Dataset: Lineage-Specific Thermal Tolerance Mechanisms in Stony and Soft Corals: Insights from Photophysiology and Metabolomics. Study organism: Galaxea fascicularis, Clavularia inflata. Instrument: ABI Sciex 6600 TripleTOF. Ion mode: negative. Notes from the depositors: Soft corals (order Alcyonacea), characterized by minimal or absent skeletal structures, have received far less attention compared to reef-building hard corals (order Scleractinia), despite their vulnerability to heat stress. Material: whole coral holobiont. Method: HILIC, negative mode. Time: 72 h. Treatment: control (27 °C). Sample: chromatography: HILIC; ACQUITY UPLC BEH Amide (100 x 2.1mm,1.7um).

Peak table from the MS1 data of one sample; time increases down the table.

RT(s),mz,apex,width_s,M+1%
73,779.490,2.3e3,6,-
73,149.986,1.9e3,13,-
73,621.431,7.4e3,8,41
73,789.535,6.1e3,7,-
73,821.535,6.0e3,7,-
73,805.557,5.2e3,13,-
73,148.039,4.9e3,21,-
73,712.532,4.9e3,7,50
73,413.178,4.7e3,9,-
73,755.481,4.4e3,15,-
73,373.197,3.9e3,17,-
73,170.045,3.5e3,40,-
73,243.194,3.4e3,13,-
73,607.417,2.6e3,5,-
73,423.199,2.4e3,9,-
73,163.075,2.1e3,3,-
74,217.143,1.4e4,5,-
74,255.043,1.2e4,23,-
74,283.117,5.2e3,17,-
74,295.226,4.8e3,5,-
74,745.484,3.0e3,25,-
74,777.556,2.8e3,19,-
74,893.613,2.6e3,6,-
74,414.189,1.9e3,6,-
75,197.063,2.2e4,19,-
75,600.398,4.2e3,22,-
75,406.125,3.1e3,25,-
75,484.115,2.5e3,18,-
75,287.163,2.4e3,6,-
75,223.071,1.6e4,23,-
75,821.549,4.6e3,10,-
75,387.180,4.2e3,21,-
75,211.132,2.5e3,7,-
75,243.174,2.4e3,3,-
75,949.583,2.2e3,4,-
75,163.051,1.8e3,5,-
75,264.966,1.6e3,4,-
76,347.184,2.5e4,13,-
76,291.194,2.2e4,6,17
76,393.110,9.6e3,22,-
76,273.184,9.4e3,7,-
76,170.996,8.7e3,13,-
76,759.501,8.6e3,11,30
76,276.086,4.9e3,19,-
76,861.587,4.8e3,15,-
76,848.440,4.1e3,5,-
76,208.069,3.9e3,14,-
76,329.173,3.7e3,25,-
76,257.051,3.6e3,9,-
76,435.282,3.3e3,11,-
76,763.035,2.8e3,9,-
76,756.483,2.7e3,11,-
76,850.453,2.6e3,6,-
76,921.550,2.5e3,5,-
76,408.244,2.5e3,9,-
76,209.117,2.4e3,13,-
76,218.042,2.0e3,7,-
76,421.185,1.9e3,3,-
77,892.610,4.0e3,7,-
77,761.028,3.4e3,12,-
77,364.254,3.2e3,11,-
77,896.619,3.1e3,9,-
77,890.593,2.7e3,5,-
77,972.543,2.2e3,9,-
77,807.576,2.2e3,7,-
77,300.070,2.1e3,7,-
77,169.054,2.0e3,9,-
77,233.153,7.7e3,78,-
77,428.189,6.2e3,7,-
77,411.234,6.1e3,9,-
77,147.012,5.4e3,19,-
77,637.325,2.2e3,6,-
77,83.013,1.8e3,10,-
78,383.106,3.7e3,45,-
78,246.076,1.8e3,3,-
79,758.498,2.6e4,11,-
79,349.199,2.2e4,24,27
79,215.031,1.4e4,40,-
79,270.975,7.3e3,31,-
79,115.039,5.1e3,30,-
79,207.101,4.4e3,7,-
79,339.118,3.6e3,17,-
79,159.029,3.5e3,55,-
79,244.027,3.5e3,9,-
79,482.116,3.5e3,26,-
79,838.563,2.3e3,11,-
79,321.168,2.2e3,7,-
79,197.020,2.2e3,11,-
79,224.074,2.1e3,10,-
79,221.069,9.5e3,9,-
79,269.990,6.7e3,34,-
79,389.193,3.2e3,21,-
79,183.102,3.0e3,23,-
79,325.183,2.4e3,7,-
79,287.087,1.9e3,3,-
80,267.061,1.3e4,27,-
80,97.029,1.1e4,51,-
80,804.552,9.7e3,14,-
80,863.476,8.6e3,17,44
80,115.076,5.3e3,6,-
80,248.187,4.7e3,95,-
80,819.578,4.6e3,6,-
80,125.928,4.0e3,63,-
80,910.556,3.8e3,23,73
80,223.027,3.6e3,76,-
80,195.101,3.5e3,21,-
80,199.169,3.5e3,77,-
80,98.025,3.4e3,23,-
80,971.542,3.0e3,7,-
80,670.191,2.6e3,10,-
80,139.039,2.3e3,14,-
80,309.131,2.2e3,8,-
80,872.590,2.1e3,5,-
81,747.510,1.3e4,12,-
81,816.563,1.3e4,28,-
81,833.575,8.4e3,36,-
81,754.558,5.2e3,10,-
81,1015.556,5.0e3,21,-
81,342.085,4.6e3,30,-
81,735.428,4.4e3,15,-
81,121.029,4.4e3,73,-
81,343.081,4.3e3,23,-
81,71.014,4.0e3,18,-
81,189.003,3.6e3,26,-
81,847.593,2.7e3,3,-
81,310.207,2.2e3,7,-
81,270.090,1.8e3,3,-
81,143.034,3.0e4,51,-
81,331.189,1.5e4,15,24
81,258.060,9.3e3,32,-
81,85.029,4.3e3,10,-
81,385.122,4.1e3,14,-
81,407.252,4.0e3,18,-
81,622.269,3.0e3,11,-
81,366.232,2.5e3,3,-
81,313.178,2.5e3,5,-
82,113.024,2.8e4,11,-
82,796.549,1.7e4,11,60
82,397.184,8.0e3,11,-
82,203.055,7.0e3,47,-
82,131.034,4.8e3,10,-
82,868.590,4.5e3,7,-
82,970.529,3.9e3,7,-
82,460.178,3.0e3,9,-
82,843.579,2.7e3,15,-
82,390.191,2.6e3,16,-
83,812.552,1.5e4,15,-
83,309.204,1.4e4,17,-
83,904.547,8.0e3,25,-
83,661.332,3.5e3,17,-
83,577.244,3.0e3,17,-
83,269.082,2.9e3,10,-
83,277.141,2.3e3,5,-
83,345.169,1.7e3,11,-
83,341.082,3.1e4,29,-
83,223.095,1.5e4,9,17
83,572.267,1.5e4,5,-
83,112.040,6.2e3,30,-
83,205.085,4.3e3,9,-
83,909.543,4.3e3,5,-
83,940.557,3.6e3,7,-
83,839.558,2.5e3,5,-
84,187.024,2.6e4,36,-
84,392.207,2.5e4,21,-
84,862.572,2.3e4,5,53
84,99.008,1.4e4,37,-
84,383.204,1.2e4,9,21
84,166.050,1.1e4,27,-
84,161.095,7.5e3,6,-
85,349.086,2.3e4,17,-
85,237.111,1.1e4,12,-
85,808.554,6.2e3,9,61
85,239.062,4.3e3,35,-
85,868.483,3.6e3,7,-
85,939.575,3.5e3,7,-
85,363.214,2.8e3,5,-
85,782.536,2.1e3,6,-
85,924.552,2.0e3,5,-
85,772.509,2.9e4,10,48
85,322.067,2.3e4,13,16
85,903.543,1.3e4,25,-
85,283.153,1.2e4,7,-
85,784.508,1.0e4,9,54
85,305.173,9.2e3,28,-
85,804.542,5.9e3,9,-
85,217.029,5.8e3,41,-
85,281.058,5.5e3,33,-
85,396.241,5.5e3,9,-
85,794.542,5.4e3,8,-
85,906.625,5.1e3,9,54
85,395.168,4.8e3,12,-
85,876.576,4.1e3,7,-
85,422.254,3.6e3,19,-
85,866.568,2.5e3,5,-
85,175.111,2.3e3,9,-
85,139.075,2.3e3,5,-
85,303.157,2.3e3,13,-
85,95.952,1.7e3,6,-
86,563.317,1.2e4,10,33
86,848.556,1.1e4,6,68
